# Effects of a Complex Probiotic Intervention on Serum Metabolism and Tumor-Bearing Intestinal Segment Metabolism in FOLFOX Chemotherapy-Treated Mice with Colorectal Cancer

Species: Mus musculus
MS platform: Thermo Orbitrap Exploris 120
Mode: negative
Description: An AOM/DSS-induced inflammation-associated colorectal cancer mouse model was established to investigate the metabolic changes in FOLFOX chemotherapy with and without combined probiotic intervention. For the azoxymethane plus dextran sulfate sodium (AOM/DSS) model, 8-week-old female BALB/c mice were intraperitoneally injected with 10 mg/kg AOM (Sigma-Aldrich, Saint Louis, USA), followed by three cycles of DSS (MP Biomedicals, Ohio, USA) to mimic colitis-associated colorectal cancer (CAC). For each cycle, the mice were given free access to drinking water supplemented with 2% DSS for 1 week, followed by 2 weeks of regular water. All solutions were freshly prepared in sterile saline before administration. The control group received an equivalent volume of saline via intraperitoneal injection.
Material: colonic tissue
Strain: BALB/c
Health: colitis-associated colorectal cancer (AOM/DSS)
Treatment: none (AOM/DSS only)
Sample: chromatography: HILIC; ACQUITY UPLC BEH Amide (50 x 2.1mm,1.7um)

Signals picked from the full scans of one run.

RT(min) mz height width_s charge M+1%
0.13 116.928 1.7e6 5 - -
0.19 666.057 1.3e6 2 - -
0.21 98.948 6.7e7 3 - -
0.21 100.946 2.2e7 3 - -
0.21 226.994 6.3e6 3 - -
0.21 489.276 1.3e6 2 - -
0.22 465.302 3.9e8 2 1 31
0.22 187.006 4.4e7 2 1 8
0.22 172.991 3.2e7 2 1 7
0.22 265.147 2.5e7 3 1 12
0.22 321.042 1.6e7 3 1 18
0.22 293.178 1.2e7 3 1 12
0.22 463.286 7.2e6 2 1 29
0.22 188.985 6.7e6 3 - -
0.22 309.173 5.3e6 2 1 18
0.22 479.318 5.1e6 2 1 27
0.22 333.006 4.3e6 5 1 17
0.22 477.302 4.0e6 2 1 28
0.22 547.305 3.5e6 2 1 29
0.22 363.016 2.6e6 2 - -
0.22 563.279 2.2e6 2 1 38
0.22 953.594 2.2e6 2 - -
0.22 337.204 2.1e6 2 - -
0.22 493.334 2.0e6 2 - -
0.22 201.021 1.8e6 4 1 14
0.22 203.001 1.4e6 5 - -
0.23 325.183 4.7e7 3 1 19
0.23 311.167 3.3e7 3 1 18
0.23 187.041 2.4e7 2 - -
0.23 339.198 2.1e7 3 1 20
0.23 349.001 8.0e6 4 1 16
0.23 186.045 6.0e6 2 - -
0.23 351.016 4.0e6 4 1 20
0.23 481.297 4.0e6 2 1 28
0.23 213.149 3.5e6 3 - -
0.23 353.199 2.9e6 3 - -
0.23 126.904 2.1e6 3 - -
0.23 397.224 1.2e6 3 - -
0.24 212.001 1.8e7 3 1 9
0.24 297.152 9.4e6 3 - -
0.24 303.051 5.4e6 3 - -
0.24 302.055 1.5e6 3 - -
0.25 112.985 1.1e7 3 - -
0.25 677.533 9.2e6 2 1 42
0.25 675.518 9.1e6 2 1 43
0.25 223.027 8.2e6 3 - -
0.25 337.037 7.1e6 5 1 15
0.25 313.077 6.6e6 3 1 22
0.25 651.518 6.0e6 2 1 41
0.25 165.040 5.3e6 3 - -
0.25 703.549 3.5e6 2 - -
0.25 535.271 2.5e6 3 1 36
0.25 574.448 1.5e6 3 - -
0.25 297.046 1.4e6 3 - -
0.25 236.095 1.3e6 3 - -
0.26 119.976 3.8e7 9 - -
0.26 146.965 1.7e7 2 - -
0.26 599.498 1.4e7 2 - -
0.26 597.482 1.2e7 2 - -
0.26 239.059 9.1e6 3 - -
0.26 285.221 6.1e6 3 1 21
0.26 211.133 5.0e6 2 - -
0.26 309.221 4.6e6 3 1 25
0.26 196.010 2.9e6 2 - -
0.26 257.138 1.9e6 5 - -
0.26 537.286 1.8e6 3 1 35
0.26 314.118 1.3e6 3 - -
0.26 483.313 1.2e6 3 - -
0.28 413.289 9.9e7 2 - -
0.28 415.305 8.2e7 2 - -
0.28 865.499 7.2e7 2 1 56
0.28 389.289 3.3e7 3 - -
0.28 869.529 1.3e7 2 - -
0.28 158.060 5.9e6 4 - -
0.28 181.991 3.7e6 3 - -
0.28 82.954 2.9e6 3 - -
0.28 551.303 2.1e6 3 - -
0.28 736.495 1.6e6 3 - -
0.28 734.478 1.3e6 4 - -
0.29 819.514 3.3e7 2 1 49
0.29 817.499 3.2e7 2 1 51
0.29 239.128 2.8e7 3 - -
0.29 410.235 1.4e7 2 1 26
0.29 195.138 1.3e7 4 - -
0.29 845.529 7.6e6 2 - -
0.29 207.993 5.9e6 3 - -
0.29 207.011 3.9e6 4 - -
0.29 75.008 3.6e6 3 - -
0.29 99.008 3.4e6 3 - -
0.29 710.482 2.2e6 3 - -
0.29 711.492 1.9e6 2 - -
0.29 124.991 1.9e6 2 - -
0.30 359.294 4.1e7 3 - -
0.30 821.529 1.4e7 3 1 43
0.30 793.499 1.2e7 2 1 54
0.30 121.029 3.0e6 6 - -
0.30 308.118 2.0e6 3 - -
0.30 79.957 2.0e6 16 - -
0.30 567.297 1.5e6 3 - -
0.31 327.231 7.8e8 2 1 24
